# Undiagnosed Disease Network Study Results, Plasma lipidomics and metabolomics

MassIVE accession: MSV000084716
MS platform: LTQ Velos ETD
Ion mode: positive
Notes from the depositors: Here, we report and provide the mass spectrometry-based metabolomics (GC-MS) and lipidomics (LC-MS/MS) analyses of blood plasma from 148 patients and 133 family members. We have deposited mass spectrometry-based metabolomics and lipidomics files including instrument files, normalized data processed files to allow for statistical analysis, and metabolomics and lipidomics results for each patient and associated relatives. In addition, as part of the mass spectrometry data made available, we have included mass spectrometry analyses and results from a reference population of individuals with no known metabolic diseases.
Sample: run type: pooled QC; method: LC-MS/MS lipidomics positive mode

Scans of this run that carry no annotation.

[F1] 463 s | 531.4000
184.0308:234;
185.0360:89;
186.0679:53;
511.4359:51;
512.4031:354;
513.3688:999

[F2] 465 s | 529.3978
104.1068:430;
105.1101:91;
184.0733:999;
185.0770:233;
258.1100:21;
347.3372:26;
512.3921:113

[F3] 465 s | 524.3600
184.0299:211;
184.9996:98;
186.0209:62;
504.3367:39;
505.3482:224;
506.3156:999

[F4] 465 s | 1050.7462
104.1069:557;
124.9999:38;
184.0734:999;
258.1104:33;
504.3458:88;
511.3893:88;
522.3563:492;
523.3590:42;
529.3996:492;
530.4019:29

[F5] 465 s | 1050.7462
504.2668:153;
511.3271:163;
522.2874:999;
523.2405:24;
528.4764:38;
529.3138:960;
536.2592:63;
543.3480:64;
625.3325:266;
631.6594:21;
632.4136:242

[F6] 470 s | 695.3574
183.9936:999;
237.1124:127;
415.1960:95;
440.2267:83;
489.4202:92;
521.0746:156;
544.3564:137;
545.3381:153;
555.7375:495;
560.6283:135;
561.5764:83;
578.8716:88;
593.1554:245;
607.4312:131;
637.2017:334;
639.3928:191;
651.5735:399;
656.3046:291;
657.0731:439;
659.2841:208;
663.4807:172;
665.3776:134;
676.3086:182;
677.4797:403;
678.2069:195;
679.2856:127;
686.9119:325;
690.0367:168

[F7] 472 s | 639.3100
337.0240:26;
338.0270:25;
339.0272:21;
393.0865:48;
394.0899:74;
395.0914:67;
471.1232:23;
525.1821:20;
526.1844:126;
527.1863:277;
582.2462:214;
583.2488:999;
639.3121:172

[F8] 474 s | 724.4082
177.0499:39;
185.0281:88;
275.9976:105;
283.0817:48;
307.7653:60;
339.2663:57;
343.2459:53;
353.1509:170;
405.0604:29;
542.3578:145;
619.7169:61;
621.0055:38;
622.1118:36;
629.4272:38;
637.1830:999;
638.2542:975;
639.5255:130;
659.1666:548;
660.3113:105;
673.3486:35;
674.1732:59;
677.4950:215;
689.0999:121;
692.0960:48;
706.4130:273;
715.7658:113;
716.3695:125;
724.4121:227

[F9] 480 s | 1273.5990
113.0869:37;
140.1112:44;
193.1978:42;
196.0482:35;
337.0247:67;
393.0870:73;
399.6571:43;
415.1697:44;
469.0937:60;
471.0653:37;
525.1771:225;
581.2433:999;
595.9577:47;
637.3043:277;
1040.9341:44;
1161.9852:39;
1177.7944:43

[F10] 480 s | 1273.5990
469.1895:33;
525.1597:173;
581.1907:481;
637.2770:999

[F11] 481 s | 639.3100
337.0234:25;
338.0266:29;
393.0861:39;
394.0895:80;
395.0915:65;
471.1236:27;
526.1841:124;
527.1861:256;
582.2457:208;
583.2484:999;
639.3118:177

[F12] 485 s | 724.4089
422.4819:318;
467.4112:373;
471.4245:230;
481.1925:233;
482.4047:202;
546.2933:180;
574.4034:271;
584.3543:203;
588.3502:373;
597.4810:193;
617.8620:244;
621.2019:416;
626.1380:322;
637.2525:234;
638.3496:999;
639.3671:389;
659.3375:376;
663.2678:187;
664.4932:779;
665.2656:181;
666.4308:350;
689.2492:226;
691.5895:203;
692.3267:270;
705.5763:351;
706.4763:397;
707.4579:223;
708.8347:284

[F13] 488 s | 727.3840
97.0150:39;
136.8411:38;
205.9594:36;
244.7944:38;
317.0933:36;
369.1826:301;
400.3857:42;
420.8270:46;
455.1338:36;
471.2175:43;
557.2112:152;
610.4232:42;
613.2692:764;
669.3322:999;
693.0707:42;
717.0110:39

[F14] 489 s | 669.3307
181.0262:167;
189.0313:27;
227.0471:25;
245.0940:74;
283.1095:117;
313.1201:276;
339.1722:29;
353.1882:25;
369.1827:999;
383.1983:38;
501.1444:34;
557.2068:535;
613.2690:993;
669.3319:499

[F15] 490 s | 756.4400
126.9397:28;
173.1054:29;
184.0736:49;
210.1343:30;
231.2857:28;
262.2649:31;
282.3457:35;
284.0901:36;
343.9032:33;
369.1827:148;
385.9087:26;
524.0989:33;
551.5905:38;
557.2090:48;
591.7172:34;
613.2689:425;
632.9594:28;
669.3312:999;
684.9553:39;
756.4389:161

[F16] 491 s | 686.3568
184.0733:307;
191.9982:138;
226.0633:150;
230.0927:310;
245.0931:253;
386.2088:999;
391.1166:105;
401.2079:768;
416.1410:119;
418.1505:119;
571.4189:133;
598.7823:136;
613.2585:175;
680.4302:129

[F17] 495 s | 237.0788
81.0596:153;
83.0953:22;
85.0201:23;
95.0931:29;
104.1029:229;
104.9334:24;
109.0361:72;
121.1211:33;
123.0880:82;
127.1121:39;
135.1049:48;
136.9655:215;
140.0334:29;
153.1066:45;
159.1463:28;
160.9036:25;
163.0880:94;
171.1058:23;
179.0462:109;
191.1808:94;
193.1256:39;
195.2004:34;
201.2132:61;
206.7901:20;
209.1661:99;
219.1889:999;
220.2153:29

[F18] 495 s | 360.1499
105.0338:96;
109.9518:51;
118.9877:112;
124.9627:76;
128.9151:55;
189.9889:52;
193.1157:257;
232.9284:121;
237.1281:94;
240.2960:208;
246.8619:127;
259.0092:227;
267.0298:150;
274.1375:119;
274.9875:102;
278.9160:92;
287.2498:107;
297.1089:462;
300.0600:108;
300.8276:539;
311.1154:350;
318.1754:93;
324.3327:55;
325.1868:216;
341.2683:66;
342.1863:387;
343.1071:999;
343.9532:78

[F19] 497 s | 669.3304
181.0262:158;
189.0314:30;
227.0473:29;
245.0939:76;
283.1094:111;
313.1201:289;
339.1713:30;
353.1885:26;
369.1827:953;
383.1982:30;
501.1448:33;
557.2067:524;
613.2689:999;
669.3318:508

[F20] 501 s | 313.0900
91.0385:32;
107.0523:150;
109.0489:44;
207.0322:122;
208.0319:93;
209.0288:372;
211.0076:46;
223.0273:178;
224.0274:101;
225.0261:415;
225.0405:391;
226.0428:223;
227.0394:999;
229.0203:29;
241.0380:246;
242.0375:117;
243.0344:554

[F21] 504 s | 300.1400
95.0263:95;
111.1416:46;
123.1174:37;
168.0907:82;
171.1102:72;
172.1559:35;
194.1217:26;
238.2810:80;
240.1355:173;
240.9079:43;
244.1945:26;
255.2179:56;
258.0539:87;
265.2414:87;
271.3149:25;
272.2490:105;
282.1769:999;
283.0945:378;
283.9121:69

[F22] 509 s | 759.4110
184.0732:329;
185.0773:34;
189.0302:36;
241.0624:105;
245.0936:146;
281.0515:33;
283.2614:31;
299.0627:22;
301.1576:22;
371.1953:43;
401.2087:999;
639.4631:20;
661.4414:62;
701.3578:137

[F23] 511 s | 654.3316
90.8913:76;
104.1067:135;
151.1019:81;
184.0728:300;
216.0819:74;
300.8352:823;
306.8461:140;
318.8454:401;
328.8340:999;
335.1281:77;
384.1403:85;
459.2478:193;
469.4794:77;
484.2798:105;
549.9980:75;
556.4373:97;
556.4921:83;
569.3532:210;
575.8032:90;
581.2315:104;
636.0306:94

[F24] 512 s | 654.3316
328.7688:22;
373.1023:38;
518.2026:127;
551.2256:22;
569.1254:80;
570.1452:21;
594.4283:29;
596.3604:41;
598.3024:34;
622.4011:23;
636.3418:130;
637.2487:999

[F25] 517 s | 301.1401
240.2324:43;
245.0787:11;
301.1428:999

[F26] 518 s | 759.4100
184.0734:198;
241.0627:41;
245.0942:107;
283.2626:74;
284.2664:29;
371.1980:50;
401.2091:999;
701.3583:483

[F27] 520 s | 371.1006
149.0447:63;
157.0273:29;
209.0793:21;
266.9991:628;
268.9767:39;
281.0511:127;
285.0098:999;
299.0624:70;
339.0405:47;
355.0701:580

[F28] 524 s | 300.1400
81.0204:45;
85.0756:52;
88.1150:62;
99.1012:50;
109.0783:64;
114.1133:133;
131.0962:56;
137.1397:120;
139.0729:102;
151.8983:82;
156.1146:50;
168.0310:151;
173.8345:94;
207.0796:82;
220.2130:83;
224.9742:160;
227.1532:47;
240.1528:400;
241.2146:72;
244.1443:124;
258.2210:105;
264.1679:103;
265.1120:71;
268.0938:61;
272.2133:295;
282.2168:920;
283.1825:999;
292.1880:183

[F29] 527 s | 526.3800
104.1069:45;
184.0733:999;
185.0770:387;
186.0778:277;
470.1222:28;
508.3670:51;
526.3796:100

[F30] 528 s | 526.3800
184.0393:705;
185.0321:345;
186.0302:240;
327.2642:36;
470.1266:33;
506.3594:41;
507.6624:39;
508.3611:999;
509.3269:105

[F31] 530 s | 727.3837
243.1707:77;
347.1907:94;
381.1840:177;
411.0449:103;
427.1569:60;
431.1065:59;
441.3183:67;
501.4234:124;
547.0350:59;
549.4626:73;
579.4691:94;
582.7435:63;
597.2800:91;
613.3810:129;
639.4130:293;
641.4861:176;
642.3439:174;
651.3696:100;
664.1852:70;
667.4093:263;
668.4367:215;
669.3903:999;
689.2393:64;
695.7065:195;
697.3840:63;
698.7988:97;
709.6396:141;
710.2944:132

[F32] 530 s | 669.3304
181.0261:176;
189.0312:32;
227.0469:32;
245.0939:80;
283.1093:121;
313.1200:306;
339.1717:30;
353.1876:28;
369.1826:999;
383.1982:33;
501.1440:38;
557.2065:533;
613.2687:959;
669.3316:466

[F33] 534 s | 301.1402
93.0304:21;
176.9363:36;
181.0144:20;
208.9925:26;
227.1404:25;
228.2724:23;
240.2180:999;
241.1796:22;
245.1416:47;
273.2890:69;
283.1386:549;
284.3264:310

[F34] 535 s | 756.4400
283.2274:45;
352.4148:37;
374.1008:33;
403.1425:64;
454.7054:73;
537.2746:32;
538.2066:55;
551.3034:44;
566.1912:41;
613.3040:194;
620.0389:44;
625.9211:35;
635.3297:32;
658.3967:144;
668.7200:94;
669.3894:999;
671.1644:164;
675.2736:38;
680.4389:35;
696.3705:64;
697.4097:114;
698.4391:93;
713.3098:327;
721.3632:47;
722.5901:38;
724.4906:60;
737.6058:107;
738.5228:186

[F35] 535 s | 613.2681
175.0153:21;
181.0261:88;
189.0311:55;
227.0470:56;
241.0627:24;
245.0938:86;
257.0573:26;
283.1093:126;
297.1254:29;
313.1199:999;
327.1357:30;
369.1825:270;
383.1982:21;
501.1442:70;
557.2061:660;
613.2683:260

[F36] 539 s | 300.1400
98.0818:52;
109.0189:20;
123.1054:25;
152.1808:26;
160.0188:26;
165.1635:50;
184.9871:40;
195.0995:35;
200.1107:100;
209.1330:26;
212.1885:39;
215.1277:28;
218.0687:56;
226.2027:95;
237.2177:61;
240.2930:62;
242.0912:70;
245.0208:47;
246.1649:20;
254.0684:36;
254.7706:38;
264.2722:70;
272.3010:153;
272.9028:93;
282.2509:658;
283.2652:999;
283.9533:33

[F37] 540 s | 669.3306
181.0262:174;
189.0313:27;
195.0417:28;
227.0470:26;
245.0939:80;
283.1095:112;
313.1201:299;
339.1723:30;
353.1872:29;
369.1828:992;
383.1989:34;
501.1434:43;
557.2068:544;
613.2689:999;
669.3304:459

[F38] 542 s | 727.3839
323.1456:109;
327.2356:803;
337.0500:114;
361.2472:174;
371.2097:194;
457.0806:128;
464.9702:143;
466.1903:135;
537.2064:161;
547.3664:464;
562.1803:126;
607.4474:121;
624.0020:135;
639.3792:257;
642.2478:223;
651.2022:138;
656.4333:126;
664.2910:200;
667.3297:437;
668.2965:555;
669.2537:999;
691.3301:232;
695.3832:115;
698.6614:164;
705.9461:139;
708.6240:240;
709.3215:518;
710.3970:316

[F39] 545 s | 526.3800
104.1068:449;
105.1102:154;
184.0734:999;
185.0770:399;
186.0777:263;
343.3112:27;
508.3670:137;
526.3773:336

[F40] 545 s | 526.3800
183.9684:233;
184.9644:77;
185.9698:55;
506.2784:36;
507.2984:223;
508.2594:999

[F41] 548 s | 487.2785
146.9129:218;
341.3075:290;
342.2632:8;
363.3198:48;
443.2568:96;
469.4313:22;
487.2730:999

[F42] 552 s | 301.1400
199.1101:51;
215.0382:27;
227.1555:47;
240.1653:999;
245.0967:44;
255.2760:63;
259.0537:22;
269.2239:62;
283.3135:105;
284.1591:46;
301.1366:870

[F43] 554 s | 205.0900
104.0800:122;
104.9948:22;
133.0573:25;
135.0367:94;
143.9897:20;
145.1885:79;
148.9679:999;
163.1249:43;
177.1241:35;
187.1948:136;
187.9536:25

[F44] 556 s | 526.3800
104.1068:418;
105.1101:135;
184.0733:999;
185.0770:370;
186.0777:268;
465.2362:38;
508.3660:124;
526.3773:318

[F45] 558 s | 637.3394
165.0313:124;
229.0991:23;
239.0833:19;
241.0628:68;
297.1254:107;
337.0243:61;
353.1880:944;
393.0868:144;
469.1148:38;
525.1699:262;
525.2333:152;
581.2241:578;
581.2953:660;
637.3441:999

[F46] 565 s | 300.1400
88.1121:21;
105.9142:14;
136.0928:26;
139.0618:16;
140.1040:14;
151.9681:32;
160.1750:33;
167.0872:28;
167.8432:42;
176.1391:16;
176.9174:31;
195.1099:73;
212.1040:161;
226.1129:107;
233.0816:44;
236.0104:59;
254.2165:29;
256.0247:32;
257.2484:15;
258.1043:93;
258.9700:57;
264.1120:110;
265.1641:99;
266.2384:50;
272.1873:25;
282.2499:233;
283.2069:650;
300.1419:999

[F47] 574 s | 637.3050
307.0899:26;
336.9562:143;
363.1003:33;
393.0234:449;
412.9761:55;
449.0727:44;
469.0441:109;
525.1172:165;
581.1672:999

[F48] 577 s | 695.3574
183.9901:142;
232.0757:131;
307.2241:192;
419.1527:160;
421.2033:127;
431.4138:110;
439.1758:136;
457.1177:323;
505.0652:287;
547.2463:200;
549.4286:114;
559.0737:111;
575.7561:129;
597.3065:187;
607.1259:239;
610.0134:642;
621.3557:350;
622.0078:128;
635.2480:446;
637.3065:463;
641.5246:207;
647.3564:213;
664.3306:163;
664.9667:115;
670.0560:116;
676.4481:222;
677.4406:999;
678.4231:293

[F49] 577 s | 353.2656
109.0517:321;
123.0264:204;
125.0016:77;
127.1142:81;
137.1010:250;
149.1702:91;
151.0302:365;
165.1457:253;
172.0009:105;
179.1898:200;
191.1086:165;
193.0798:409;
195.0996:83;
197.1212:96;
218.9294:110;
220.1158:95;
230.1164:720;
233.1665:86;
247.1690:117;
265.1219:212;
279.2047:105;
293.2151:243;
295.1475:212;
309.0752:77;
317.3040:276;
321.3558:101;
335.1942:999;
336.3176:96

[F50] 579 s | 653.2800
329.0972:70;
385.1599:36;
409.0636:62;
541.1574:296;
597.2202:999;
653.2833:883

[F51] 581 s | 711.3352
369.0110:118;
371.2266:47;
381.1708:31;
385.1113:42;
447.1225:42;
449.1432:29;
503.2970:29;
525.2382:29;
574.9926:51;
575.8942:28;
591.3053:29;
592.1105:30;
613.2719:87;
617.4461:33;
626.2833:101;
627.2233:38;
635.2417:36;
637.2352:74;
643.3882:37;
648.2943:62;
651.2935:137;
652.5490:145;
653.2275:999;
661.3598:28;
674.9525:43;
692.8910:119;
693.7694:89;
694.5984:60
